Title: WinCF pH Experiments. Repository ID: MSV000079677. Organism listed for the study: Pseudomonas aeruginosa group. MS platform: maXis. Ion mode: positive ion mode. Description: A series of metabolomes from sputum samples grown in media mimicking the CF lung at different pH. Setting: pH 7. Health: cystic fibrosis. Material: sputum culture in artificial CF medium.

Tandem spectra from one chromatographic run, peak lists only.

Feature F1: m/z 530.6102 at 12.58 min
strong (>30%): 530.6093
medium (5-30%): 120.9858 125.1493 134.1130 139.1693 166.1253 178.1443 179.1514 186.9643 209.1147 241.1685 249.1300 282.1957 283.2954 286.3518 301.2201 303.1622 308.3833 333.3657 371.3120 439.3456 471.4154 471.5319 485.4290 486.5378 487.4634 487.5556 488.5437 528.3770 528.6369 528.6494 528.7106
weak (<5%): 508.3638

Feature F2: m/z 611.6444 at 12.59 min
strong (>30%): 611.6431
medium (5-30%): 118.1167 124.1102 133.1272 145.0459 153.1895 216.2170 222.2745 231.1308 261.0449 268.3369 286.3585 294.3320 295.2653 306.3271 311.3473 313.2794 329.2949 335.2703 347.3008 372.2472 373.1606 373.3872 377.2693 406.4994 487.4283 506.6576 508.5835 523.6945 537.4310 552.7326 553.7613 554.6598 574.8359 608.6340 608.7265

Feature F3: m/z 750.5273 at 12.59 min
strong (>30%): 709.4890 710.5034 711.4942
medium (5-30%): 108.0443 109.1194 119.1061 124.1014 131.1051 132.1268 179.2046 184.0991 185.0988 205.0355 223.2685 231.0552 235.1586 243.1638 295.2058 305.3329 339.1105 339.3396 373.2028 383.3829 390.3780 466.5564 467.5646 494.6506 508.6147 611.6244 617.5950 618.6502 666.4116 683.4020 707.1674 712.5094 747.6846

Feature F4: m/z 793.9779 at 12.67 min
strong (>30%): 111.1354 112.1298 125.1524 139.1680 151.1748 164.0449 167.1350 174.9707 209.1479 262.7874 286.3485 287.2225 287.2461 293.2133 309.3289 314.1515 318.0251 331.2700 363.2231 367.3530 396.1405 485.8708 509.8254 510.6540 511.6539 524.7590 538.6709 539.6633 666.5706 709.4742 711.4949 712.5380 748.6293 789.7573 790.6650 790.7540

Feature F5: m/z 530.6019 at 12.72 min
strong (>30%): 530.5983
medium (5-30%): 165.2091 252.2071 528.6239
weak (<5%): 111.1285 121.0866 123.1361 124.1087 124.1263 149.1129 150.0051 166.1148 178.7867 179.1617 233.1046 249.1604 254.1651 304.1895 355.1108 359.2632 375.3349 377.2630 387.3257 393.2558 404.6790 412.4379 415.7185 415.8442 419.8060 428.7033 452.8279 472.1286 485.3421 491.4883 496.8929 521.0234

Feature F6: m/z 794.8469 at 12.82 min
strong (>30%): 508.5446 509.5458
medium (5-30%): 125.1296 133.1018 144.1150 164.0137 249.2541 251.2635 269.2408 286.0580 286.1778 287.1750 287.3235 288.1971 289.1729 289.2033 290.1472 354.3048 369.3527 375.1783 409.2094 413.0343 439.0726 440.3981 445.3635 496.5353 509.4724 510.5562 515.5519 517.4221 530.5352 597.6335 607.3770 748.5638 791.6612 794.8400

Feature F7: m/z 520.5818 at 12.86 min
strong (>30%): 282.3194 520.5834
medium (5-30%): 109.1023 124.0869 133.0835 165.0481 200.2050 226.2453 240.2690 253.2779 254.2804 258.2817 264.2671 265.2668 268.2950 270.3129 271.3129 272.2993 278.2487 282.2712 285.2923 286.3105 304.0535 306.2585 355.0613 369.3720 461.3190 464.5218 492.5513 502.4973 506.5543 515.4530 517.5311 518.4856 518.5257 518.5643

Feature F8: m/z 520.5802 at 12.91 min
strong (>30%): 282.3098 520.5789
medium (5-30%): 124.0869 137.1291 175.1526 209.1167 213.1139 230.2284 235.1312 242.2806 243.2841 254.2858 256.2636 264.2722 266.2813 268.2982 271.3130 294.2488 296.3358 335.3019 336.3583 347.2690 436.4863 464.5226 465.5127 478.5244 492.5576 496.1640 500.4192 500.4948 506.5341 506.5750 517.5398 518.2823 518.4724 518.5210

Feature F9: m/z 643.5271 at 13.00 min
strong (>30%): 643.5318
medium (5-30%): 95.0876 98.9859 111.1215 136.0929 206.9007 207.2124 252.2605 264.2695 272.3028 279.1084 282.2905 337.2790 338.2787 341.3031 341.3493 345.2311 353.3594 359.2652 383.2689 447.4978 459.4598 480.5442 501.0643 510.5361 510.5543 513.1544 584.6053 585.5333 587.5336 628.5957 630.6606 640.5580 640.6788 641.3934 641.5624

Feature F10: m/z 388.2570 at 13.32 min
strong (>30%): 362.2643 371.2648 380.2727
medium (5-30%): 91.0551 104.1034 141.9591 160.0458 160.1087 161.0583 167.0462 184.0710 198.0567 211.9231 222.0209 239.1414 246.8503 250.1278 250.9427 254.8878 257.1396 258.9085 261.1426 262.1523 264.2635 283.2583 295.9974 307.2664 322.8337 324.8297 331.2141 362.7552 362.8574 365.2961 371.7641 380.3367 386.1894
